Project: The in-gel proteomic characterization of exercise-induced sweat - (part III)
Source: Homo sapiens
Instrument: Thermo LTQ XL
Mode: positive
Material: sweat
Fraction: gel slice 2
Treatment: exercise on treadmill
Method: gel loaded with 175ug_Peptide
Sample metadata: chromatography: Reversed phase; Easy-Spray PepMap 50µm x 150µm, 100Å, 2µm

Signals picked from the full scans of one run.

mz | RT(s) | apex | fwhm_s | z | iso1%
588.838 | 938 | 6.2e3 | 62 | - | -
421.004 | 938 | 5.5e3 | 45 | - | -
360.029 | 938 | 3.2e3 | 20 | - | -
1521.801 | 942 | 4.6e3 | 9 | - | -
494.849 | 945 | 3.3e3 | 10 | - | -
360.915 | 947 | 4.6e3 | 57 | - | -
874.743 | 947 | 3.6e3 | 12 | - | -
553.855 | 949 | 4.4e3 | 24 | - | -
844.817 | 949 | 2.9e3 | 20 | - | -
848.795 | 952 | 5.2e3 | 21 | - | -
379.917 | 953 | 3.8e3 | 5 | - | -
886.742 | 953 | 3.2e3 | 7 | - | -
412.910 | 954 | 5.5e3 | 31 | - | -
842.779 | 954 | 5.5e3 | 38 | - | -
469.890 | 954 | 3.9e3 | 9 | - | -
421.862 | 954 | 3.1e3 | 7 | - | -
606.772 | 956 | 3.9e3 | 33 | - | -
754.806 | 958 | 4.3e3 | 15 | - | -
394.905 | 960 | 5.8e3 | 20 | - | -
745.789 | 960 | 3.3e3 | 10 | - | -
431.918 | 962 | 4.5e3 | 43 | - | -
356.071 | 962 | 4.4e3 | 14 | - | -
569.827 | 966 | 4.3e3 | 19 | - | -
748.788 | 966 | 4.1e3 | 24 | - | -
1521.846 | 966 | 3.8e3 | 14 | - | -
494.850 | 967 | 3.8e3 | 15 | - | -
750.765 | 970 | 7.8e3 | 14 | - | -
482.856 | 970 | 5.0e3 | 17 | - | -
702.804 | 970 | 3.9e3 | 11 | - | -
570.827 | 970 | 3.0e3 | 9 | - | -
962.782 | 971 | 5.0e3 | 13 | - | -
761.761 | 972 | 6.3e3 | 25 | - | -
588.839 | 987 | 7.0e3 | 89 | - | -
446.827 | 987 | 5.4e3 | 16 | - | -
576.845 | 988 | 1.4e4 | 31 | - | -
566.829 | 990 | 6.3e3 | 18 | - | -
415.037 | 990 | 4.9e3 | 15 | - | -
570.828 | 991 | 4.7e3 | 13 | - | -
454.902 | 993 | 3.9e3 | 14 | - | -
360.915 | 993 | 3.5e3 | 5 | - | -
498.829 | 994 | 6.6e3 | 42 | - | -
400.985 | 994 | 5.8e3 | 35 | - | -
362.854 | 994 | 3.2e3 | 15 | - | -
572.867 | 995 | 1.2e4 | 92 | - | -
470.874 | 997 | 5.3e3 | 30 | - | -
509.875 | 997 | 4.7e3 | 16 | - | -
645.851 | 999 | 3.9e3 | 12 | - | -
587.855 | 1004 | 4.4e3 | 22 | - | -
628.787 | 1006 | 6.3e3 | 28 | - | -
618.831 | 1006 | 4.3e3 | 20 | - | -
612.815 | 1007 | 4.6e3 | 30 | - | -
544.895 | 1007 | 3.6e3 | 19 | - | -
429.090 | 1007 | 3.4e3 | 15 | - | -
428.919 | 1009 | 5.3e3 | 65 | - | -
566.830 | 1010 | 4.9e3 | 26 | - | -
832.823 | 1012 | 4.4e3 | 10 | - | -
362.854 | 1014 | 3.8e3 | 10 | - | -
570.827 | 1016 | 4.1e3 | 20 | - | -
1466.710 | 1017 | 3.6e3 | 10 | - | -
802.444 | 1018 | 4.8e3 | 20 | - | -
625.787 | 1018 | 2.9e3 | 9 | - | -
1521.878 | 1020 | 4.1e3 | 9 | - | -
424.898 | 1021 | 1.5e4 | 129 | - | -
761.761 | 1021 | 4.9e3 | 14 | - | -
440.870 | 1026 | 6.7e3 | 79 | - | -
400.986 | 1030 | 5.3e3 | 18 | - | -
544.895 | 1030 | 3.5e3 | 16 | - | -
708.842 | 1033 | 5.8e3 | 60 | - | -
482.857 | 1036 | 4.5e3 | 7 | - | -
1185.527 | 1038 | 8.2e3 | 67 | - | -
376.900 | 1039 | 6.3e3 | 100 | - | -
826.806 | 1041 | 5.4e3 | 100 | - | -
554.281 | 1042 | 3.7e3 | 10 | - | -
454.902 | 1046 | 8.2e3 | 188 | - | -
690.831 | 1047 | 6.7e3 | 80 | - | -
628.787 | 1056 | 8.1e3 | 52 | - | -
362.854 | 1060 | 6.5e3 | 30 | - | -
802.443 | 1068 | 3.8e3 | 32 | - | -
360.915 | 1073 | 5.5e3 | 57 | - | -
682.893 | 1079 | 4.9e3 | 35 | - | -
438.251 | 1082 | 1.1e4 | 43 | - | -
554.856 | 1082 | 6.5e3 | 190 | - | -
470.874 | 1082 | 5.9e3 | 91 | - | -
629.206 | 1082 | 5.7e3 | 183 | - | -
576.263 | 1092 | 4.9e3 | 215 | - | -
539.319 | 1092 | 4.3e3 | 33 | - | -
606.230 | 1092 | 4.0e3 | 38 | - | -
421.004 | 1092 | 3.2e3 | 61 | - | -
551.239 | 1097 | 5.0e3 | 50 | - | -
376.888 | 1097 | 4.7e3 | 126 | - | -
817.443 | 1103 | 8.8e3 | 131 | - | -
658.378 | 1103 | 7.8e3 | 189 | - | -
611.237 | 1103 | 4.9e3 | 18 | - | -
638.256 | 1103 | 3.2e3 | 45 | - | -
588.838 | 1108 | 6.1e3 | 66 | - | -
496.225 | 1108 | 5.7e3 | 87 | - | -
758.453 | 1108 | 5.3e3 | 108 | - | -
674.347 | 1108 | 5.0e3 | 31 | - | -
767.275 | 1108 | 4.7e3 | 46 | - | -
581.277 | 1118 | 1.2e4 | 178 | - | -
